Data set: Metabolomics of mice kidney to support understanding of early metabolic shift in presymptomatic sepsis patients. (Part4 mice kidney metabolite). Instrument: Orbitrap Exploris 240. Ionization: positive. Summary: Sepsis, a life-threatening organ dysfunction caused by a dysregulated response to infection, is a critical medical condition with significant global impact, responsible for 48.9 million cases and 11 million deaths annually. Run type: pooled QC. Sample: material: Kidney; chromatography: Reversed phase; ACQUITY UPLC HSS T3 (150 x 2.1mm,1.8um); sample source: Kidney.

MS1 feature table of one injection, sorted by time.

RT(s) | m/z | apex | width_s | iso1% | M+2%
361 | 446.243 | 2.4e5 | 4 | - | -
362 | 219.134 | 1.4e6 | 3 | - | -
362 | 302.208 | 9.8e5 | 3 | 16 | -
362 | 317.179 | 9.2e5 | 3 | 40 | -
362 | 304.187 | 8.7e5 | 3 | - | -
362 | 401.287 | 5.7e5 | 3 | - | -
362 | 326.169 | 5.1e5 | 3 | - | -
362 | 269.111 | 4.5e5 | 3 | - | -
362 | 229.118 | 4.4e5 | 3 | - | -
362 | 439.225 | 3.8e5 | 3 | - | -
362 | 201.123 | 3.5e5 | 3 | - | -
362 | 171.113 | 3.4e5 | 3 | - | -
362 | 241.116 | 3.1e5 | 3 | - | -
362 | 625.608 | 3.0e5 | 2 | 104 | -
362 | 486.254 | 2.9e5 | 3 | - | -
362 | 213.160 | 2.9e5 | 8 | - | -
362 | 373.245 | 2.1e6 | 3 | 17 | -
362 | 575.818 | 1.2e6 | 3 | 51 | -
362 | 648.689 | 7.8e5 | 3 | 104 | -
362 | 581.870 | 5.2e5 | 3 | 67 | -
362 | 434.249 | 4.7e5 | 3 | - | -
362 | 455.741 | 4.5e5 | 3 | 58 | -
362 | 384.214 | 4.5e5 | 3 | - | -
362 | 474.292 | 4.1e5 | 3 | - | -
362 | 351.243 | 4.1e5 | 5 | 68 | -
362 | 694.734 | 3.7e5 | 3 | 107 | -
362 | 221.095 | 3.4e5 | 2 | - | -
362 | 728.874 | 3.2e5 | 3 | 96 | -
362 | 324.190 | 3.1e5 | 3 | - | -
362 | 628.378 | 2.9e5 | 3 | - | -
362 | 510.267 | 2.9e5 | 3 | 109 | -
362 | 625.858 | 2.9e5 | 4 | - | -
362 | 526.863 | 2.4e5 | 4 | - | -
363 | 296.158 | 1.0e6 | 3 | 11 | -
363 | 553.801 | 5.4e5 | 3 | 50 | -
363 | 104.053 | 5.2e5 | 3 | - | -
363 | 728.096 | 3.3e5 | 2 | 82 | -
363 | 313.186 | 3.2e5 | 5 | - | -
363 | 526.827 | 2.6e5 | 3 | 58 | -
363 | 332.182 | 2.6e5 | 3 | - | -
363 | 677.012 | 2.5e5 | 3 | - | -
364 | 570.697 | 1.1e6 | 3 | 106 | -
364 | 292.133 | 9.8e5 | 3 | - | -
364 | 451.267 | 7.2e5 | 3 | - | -
364 | 257.093 | 6.9e5 | 3 | - | -
364 | 116.071 | 4.9e5 | 17 | - | -
364 | 501.340 | 4.7e5 | 3 | - | -
364 | 428.274 | 4.4e5 | 3 | 51 | -
364 | 570.348 | 4.3e5 | 2 | 65 | -
364 | 430.302 | 4.2e5 | 4 | - | -
364 | 428.525 | 3.8e5 | 3 | - | -
364 | 415.254 | 3.5e5 | 2 | - | -
364 | 306.179 | 3.4e5 | 3 | - | -
364 | 449.261 | 2.9e5 | 7 | 38 | -
364 | 375.188 | 2.5e5 | 4 | - | -
364 | 260.160 | 1.3e6 | 3 | - | -
364 | 822.735 | 1.0e6 | 2 | 125 | -
364 | 275.100 | 8.8e5 | 3 | - | -
364 | 502.786 | 6.8e5 | 3 | 41 | -
364 | 597.763 | 6.5e5 | 3 | 55 | -
364 | 456.767 | 6.5e5 | 3 | 36 | -
364 | 617.555 | 6.3e5 | 2 | - | -
364 | 442.757 | 6.3e5 | 3 | - | -
364 | 242.150 | 5.4e5 | 3 | - | -
364 | 612.387 | 5.4e5 | 3 | 104 | -
364 | 453.259 | 5.2e5 | 3 | 78 | -
364 | 643.341 | 5.1e5 | 3 | - | -
364 | 317.147 | 5.0e5 | 3 | - | -
364 | 687.713 | 3.8e5 | 3 | - | -
364 | 617.805 | 3.5e5 | 3 | - | -
364 | 619.300 | 2.9e5 | 3 | - | -
364 | 527.816 | 2.8e5 | 3 | - | -
364 | 580.825 | 2.8e5 | 3 | 39 | -
364 | 282.143 | 2.7e5 | 2 | - | -
364 | 587.314 | 2.6e5 | 3 | - | -
364 | 479.296 | 2.5e5 | 5 | 63 | -
365 | 404.921 | 1.7e6 | 3 | 79 | -
365 | 491.259 | 8.1e5 | 3 | - | -
365 | 244.154 | 7.1e5 | 3 | - | -
365 | 515.282 | 5.1e5 | 3 | - | -
365 | 537.265 | 4.2e5 | 3 | - | -
365 | 435.272 | 4.1e5 | 2 | - | -
365 | 803.729 | 3.8e5 | 3 | 114 | -
365 | 592.816 | 3.2e5 | 3 | 78 | -
365 | 700.067 | 3.1e5 | 3 | - | -
365 | 135.102 | 3.0e5 | 7 | - | -
365 | 700.734 | 2.8e5 | 3 | - | -
366 | 656.392 | 1.5e6 | 3 | 68 | -
366 | 574.831 | 1.3e6 | 4 | 62 | -
366 | 302.111 | 1.3e6 | 3 | - | -
366 | 386.720 | 1.2e6 | 3 | 41 | -
366 | 511.250 | 8.4e5 | 3 | - | -
366 | 352.187 | 8.1e5 | 3 | - | -
366 | 605.693 | 7.9e5 | 3 | 79 | -
366 | 263.103 | 6.2e5 | 3 | - | -
366 | 447.738 | 5.8e5 | 3 | - | -
366 | 407.266 | 5.4e5 | 4 | - | -
366 | 361.209 | 4.7e5 | 3 | - | -
366 | 336.159 | 3.8e5 | 4 | - | -
366 | 430.266 | 3.8e5 | 3 | - | -
366 | 575.288 | 3.3e5 | 9 | - | -
366 | 328.161 | 3.2e5 | 3 | - | -
366 | 679.357 | 3.2e5 | 3 | - | -
366 | 772.432 | 2.8e5 | 3 | - | -
366 | 643.373 | 2.5e5 | 3 | - | -
366 | 599.391 | 1.9e6 | 3 | 31 | 7
366 | 300.199 | 1.8e6 | 4 | 37 | -
366 | 609.848 | 9.4e5 | 3 | 67 | -
366 | 584.304 | 9.4e5 | 3 | - | -
366 | 571.286 | 7.8e5 | 3 | 62 | -
366 | 349.697 | 6.4e5 | 3 | 35 | -
366 | 614.342 | 5.4e5 | 3 | 100 | -
366 | 529.346 | 4.3e5 | 3 | - | -
366 | 377.186 | 3.2e5 | 3 | - | -
366 | 686.347 | 2.7e5 | 3 | - | -
366 | 558.313 | 2.5e5 | 3 | - | -
367 | 247.165 | 2.2e6 | 3 | - | -
367 | 253.152 | 1.9e6 | 6 | 13 | -
367 | 359.266 | 1.7e6 | 3 | 21 | -
367 | 630.863 | 1.4e6 | 3 | 69 | -
367 | 461.334 | 1.4e6 | 2 | 23 | -
367 | 354.200 | 1.1e6 | 3 | 17 | -
367 | 420.911 | 1.1e6 | 3 | 68 | -
367 | 213.160 | 1.1e6 | 3 | - | -
367 | 586.339 | 7.0e5 | 3 | 61 | -
367 | 277.118 | 4.7e5 | 3 | - | -
367 | 316.127 | 4.6e5 | 3 | - | -
367 | 314.207 | 4.3e5 | 3 | - | -
367 | 185.165 | 3.7e5 | 3 | - | -
367 | 613.329 | 2.9e5 | 3 | - | -
368 | 502.290 | 1.8e6 | 3 | 46 | -
368 | 601.331 | 1.1e6 | 3 | 58 | -
368 | 574.330 | 8.4e5 | 3 | - | -
368 | 261.145 | 5.9e5 | 3 | - | -
368 | 222.149 | 3.4e5 | 3 | - | -
368 | 433.302 | 3.2e5 | 4 | - | -
368 | 206.045 | 2.8e5 | 3 | - | -
368 | 113.096 | 2.4e5 | 5 | - | -
368 | 290.171 | 1.9e6 | 3 | 12 | -
368 | 223.108 | 1.3e6 | 3 | - | -
368 | 348.177 | 1.3e6 | 3 | - | -
368 | 83.049 | 1.2e6 | 3 | - | -
368 | 225.121 | 7.4e5 | 5 | - | -
368 | 393.221 | 7.2e5 | 3 | - | -
368 | 158.081 | 7.2e5 | 3 | - | -
368 | 408.235 | 6.2e5 | 3 | - | -
368 | 570.308 | 6.1e5 | 3 | 94 | -
368 | 670.020 | 6.1e5 | 3 | 146 | -
368 | 507.309 | 5.4e5 | 3 | - | -
368 | 458.309 | 5.1e5 | 3 | 42 | -
368 | 285.124 | 3.7e5 | 3 | - | -
368 | 313.186 | 3.3e5 | 3 | - | -
368 | 576.335 | 3.3e5 | 3 | - | -
368 | 727.374 | 3.0e5 | 3 | - | -
368 | 656.344 | 3.0e5 | 3 | - | -
368 | 619.374 | 2.5e5 | 3 | - | -
368 | 158.117 | 2.5e5 | 4 | - | -
369 | 474.293 | 2.1e6 | 3 | - | -
369 | 640.839 | 1.4e6 | 3 | 60 | -
369 | 276.134 | 1.3e6 | 3 | - | -
369 | 314.181 | 1.1e6 | 3 | - | -
369 | 556.831 | 1.1e6 | 3 | 59 | -
369 | 190.107 | 1.0e6 | 3 | - | -
369 | 401.251 | 9.1e5 | 3 | - | -
369 | 414.236 | 8.9e5 | 3 | 62 | -
369 | 297.154 | 8.9e5 | 3 | - | -
369 | 283.176 | 8.6e5 | 3 | - | -
369 | 484.733 | 7.2e5 | 3 | - | -
369 | 132.102 | 7.1e5 | 4 | - | -
369 | 212.089 | 6.5e5 | 3 | - | -
369 | 172.097 | 6.3e5 | 3 | - | -
369 | 600.857 | 3.6e5 | 3 | - | -
369 | 245.091 | 3.5e5 | 3 | - | -
369 | 507.245 | 2.9e5 | 5 | - | -
369 | 494.274 | 2.9e5 | 3 | 59 | -
369 | 199.058 | 2.8e5 | 6 | - | -
369 | 830.393 | 2.4e5 | 4 | - | -
370 | 585.292 | 1.6e6 | 3 | 89 | -
370 | 227.079 | 1.2e6 | 3 | - | -
370 | 387.296 | 1.2e6 | 3 | - | -
370 | 677.390 | 1.1e6 | 3 | 118 | -
370 | 374.169 | 1.1e6 | 3 | - | -
370 | 262.119 | 1.0e6 | 5 | - | -
370 | 628.360 | 1.0e6 | 3 | 64 | -
370 | 146.060 | 9.9e5 | 3 | - | -
370 | 417.235 | 9.4e5 | 2 | - | -
370 | 510.261 | 8.6e5 | 2 | - | -
370 | 602.334 | 8.3e5 | 3 | 59 | -
370 | 405.217 | 7.8e5 | 3 | - | -
370 | 400.201 | 7.0e5 | 3 | - | -
370 | 684.784 | 6.5e5 | 3 | 101 | -
370 | 557.294 | 5.9e5 | 3 | - | -
370 | 508.275 | 5.8e5 | 3 | - | -
370 | 257.173 | 5.8e5 | 3 | - | -
370 | 508.544 | 5.7e5 | 3 | - | -
370 | 433.243 | 5.6e5 | 3 | - | -
370 | 483.315 | 5.4e5 | 3 | - | -
370 | 283.129 | 5.4e5 | 3 | - | -
370 | 877.436 | 4.5e5 | 3 | - | -
370 | 776.870 | 4.2e5 | 4 | - | -
